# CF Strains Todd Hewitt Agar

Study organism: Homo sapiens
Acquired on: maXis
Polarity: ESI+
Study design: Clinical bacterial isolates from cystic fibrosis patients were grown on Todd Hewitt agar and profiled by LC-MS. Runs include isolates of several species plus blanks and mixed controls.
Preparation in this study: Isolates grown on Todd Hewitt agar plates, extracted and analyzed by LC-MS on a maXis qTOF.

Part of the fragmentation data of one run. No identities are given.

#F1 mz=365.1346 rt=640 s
(138.907,5200)|(183.184,6802)|(184.172,4500)|(184.891,10000)|(231.168,6001)|(253.189,4199)|(284.293,3999)|(324.323,3899)|(363.332,3899)|(365.138,5200)

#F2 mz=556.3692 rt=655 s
(162.049,8696)|(181.945,7681)|(186.987,7827)|(241.170,9277)|(267.179,8550)|(351.936,9277)|(465.183,10000)|(490.432,9712)|(553.371,8115)|(554.652,7681)

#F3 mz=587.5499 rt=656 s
(91.056,714)|(117.093,660)|(122.095,820)|(196.146,756)|(252.988,714)|(316.228,660)|(438.286,660)|(583.884,799)|(585.480,735)|(587.550,10000)

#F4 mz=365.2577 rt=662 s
(133.035,7124)|(151.933,6987)|(166.036,6162)|(184.235,5752)|(184.951,6577)|(235.166,5752)|(249.156,8906)|(276.834,9180)|(316.999,10000)|(321.265,6714)

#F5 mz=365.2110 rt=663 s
(124.134,6603)|(182.128,10000)|(182.929,9620)|(183.225,9810)|(184.207,8114)|(251.170,8489)|(305.228,8679)|(343.706,9620)|(349.387,8679)|(363.389,7924)

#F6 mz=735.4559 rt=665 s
(117.098,1565)|(346.972,1293)|(408.946,1451)|(436.444,1293)|(473.384,1406)|(482.450,1361)|(537.495,1293)|(698.469,1428)|(733.531,2925)|(735.454,10000)

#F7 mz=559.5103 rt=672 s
(106.073,1519)|(119.085,1345)|(145.078,1519)|(250.147,1454)|(319.047,1388)|(336.133,1670)|(457.271,1649)|(515.315,2061)|(557.435,2864)|(559.511,10000)

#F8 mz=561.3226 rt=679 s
(281.296,1205)|(301.209,1239)|(309.316,1239)|(310.310,1290)|(385.171,1222)|(516.326,1136)|(558.436,1532)|(559.375,3184)|(559.518,10000)|(561.323,4700)

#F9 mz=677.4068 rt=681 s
(107.058,2291)|(134.020,1846)|(231.061,1935)|(309.887,2084)|(338.343,2024)|(523.388,1995)|(553.849,1846)|(577.292,1815)|(675.513,2500)|(677.402,10000)

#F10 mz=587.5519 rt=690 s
(135.005,1390)|(188.028,1318)|(190.973,1487)|(230.980,1415)|(327.147,1271)|(468.210,1367)|(558.719,1655)|(584.489,1415)|(585.531,1367)|(587.553,10000)

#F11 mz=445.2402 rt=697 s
(161.035,1268)|(176.028,1764)|(241.043,1290)|(292.114,1548)|(295.192,1248)|(353.230,1248)|(399.240,2216)|(443.339,1699)|(443.397,1936)|(445.240,10000)

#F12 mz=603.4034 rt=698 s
(176.070,2136)|(176.984,2080)|(233.178,1909)|(315.223,1937)|(400.763,1965)|(415.263,1880)|(533.389,2336)|(600.538,2307)|(601.460,2964)|(603.407,10000)

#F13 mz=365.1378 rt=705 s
(90.977,7803)|(123.084,6343)|(158.962,6465)|(162.052,10000)|(166.157,6587)|(183.188,5977)|(248.196,6709)|(324.326,5000)|(325.203,5244)|(363.131,6099)

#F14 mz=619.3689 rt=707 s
(112.122,1165)|(186.124,1312)|(226.951,1238)|(574.368,1109)|(583.899,1276)|(615.486,1053)|(616.570,1257)|(617.395,2070)|(617.552,1534)|(619.371,10000)

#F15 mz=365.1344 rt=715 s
(70.078,7568)|(96.016,7432)|(105.036,7163)|(130.076,8921)|(166.156,8379)|(219.086,7705)|(247.086,7705)|(275.119,8379)|(306.259,10000)|(352.211,7568)

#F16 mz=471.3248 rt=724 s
(160.085,1428)|(176.067,1387)|(270.240,1261)|(273.179,1302)|(287.174,2247)|(343.224,1177)|(358.144,1428)|(359.153,1155)|(451.443,1198)|(471.328,10000)

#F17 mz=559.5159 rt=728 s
(81.047,2460)|(115.077,2870)|(135.006,2418)|(226.952,3813)|(254.003,2705)|(372.776,2828)|(516.321,4387)|(557.434,3650)|(557.489,4590)|(559.518,10000)

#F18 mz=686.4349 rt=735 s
(80.946,3406)|(115.079,3839)|(331.239,3568)|(344.249,3730)|(350.994,3244)|(415.087,3244)|(683.433,10000)|(684.426,5028)|(684.438,7678)|(686.435,9246)

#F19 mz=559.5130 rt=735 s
(76.110,2852)|(107.967,2966)|(117.092,3384)|(162.053,2587)|(226.951,2624)|(399.204,2852)|(470.896,2205)|(516.332,2434)|(557.434,3042)|(559.514,10000)

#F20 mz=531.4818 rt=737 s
(133.090,1558)|(134.023,1558)|(161.020,1279)|(162.053,1279)|(191.064,1279)|(192.038,1372)|(226.046,1302)|(269.036,1744)|(529.440,1907)|(531.480,10000)

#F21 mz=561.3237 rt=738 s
(125.134,1680)|(176.061,1708)|(279.981,1843)|(285.963,2086)|(507.361,1735)|(515.318,4661)|(516.333,2006)|(559.377,8076)|(559.517,10000)|(561.320,8618)

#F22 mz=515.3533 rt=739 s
(107.968,2500)|(133.104,1505)|(148.841,1505)|(176.069,1613)|(324.163,1478)|(363.170,1478)|(469.323,2097)|(513.404,1613)|(513.515,2527)|(515.347,10000)

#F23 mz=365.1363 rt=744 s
(90.983,10000)|(105.043,6191)|(125.114,6191)|(163.081,7739)|(183.186,7856)|(233.081,5596)|(243.092,7021)|(324.326,5835)|(327.200,7021)|(365.139,6431)

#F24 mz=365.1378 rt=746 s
(90.977,9443)|(92.982,7363)|(138.915,7363)|(164.002,7085)|(172.976,8193)|(184.890,7915)|(198.874,7637)|(253.178,10000)|(280.862,6943)|(324.331,6665)

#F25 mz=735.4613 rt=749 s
(158.980,1317)|(195.014,1517)|(365.018,2366)|(416.914,1562)|(457.323,1428)|(475.370,1541)|(503.951,1339)|(529.806,1339)|(733.635,1786)|(735.454,10000)

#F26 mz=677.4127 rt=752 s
(117.091,1233)|(186.119,1233)|(254.984,1292)|(263.198,1292)|(291.230,1252)|(325.301,1118)|(575.262,1252)|(631.403,1137)|(675.492,1118)|(677.409,10000)

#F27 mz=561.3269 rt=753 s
(107.968,1906)|(190.967,1851)|(261.221,1741)|(327.336,1934)|(345.153,2155)|(515.318,2900)|(558.460,2155)|(559.387,6631)|(559.521,8730)|(561.329,10000)

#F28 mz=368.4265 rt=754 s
(123.119,415)|(188.115,524)|(203.180,422)|(213.056,437)|(222.799,408)|(243.001,466)|(324.329,1093)|(325.330,743)|(362.389,481)|(368.426,10000)

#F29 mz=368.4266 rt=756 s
(93.069,490)|(121.076,429)|(165.978,374)|(172.114,429)|(186.882,408)|(291.879,422)|(309.939,374)|(324.328,1477)|(324.363,721)|(368.426,10000)

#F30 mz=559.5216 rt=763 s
(90.977,4136)|(133.165,1815)|(135.002,1875)|(158.966,4524)|(203.076,1875)|(253.808,2024)|(265.221,2113)|(284.820,1904)|(362.931,2084)|(559.522,10000)
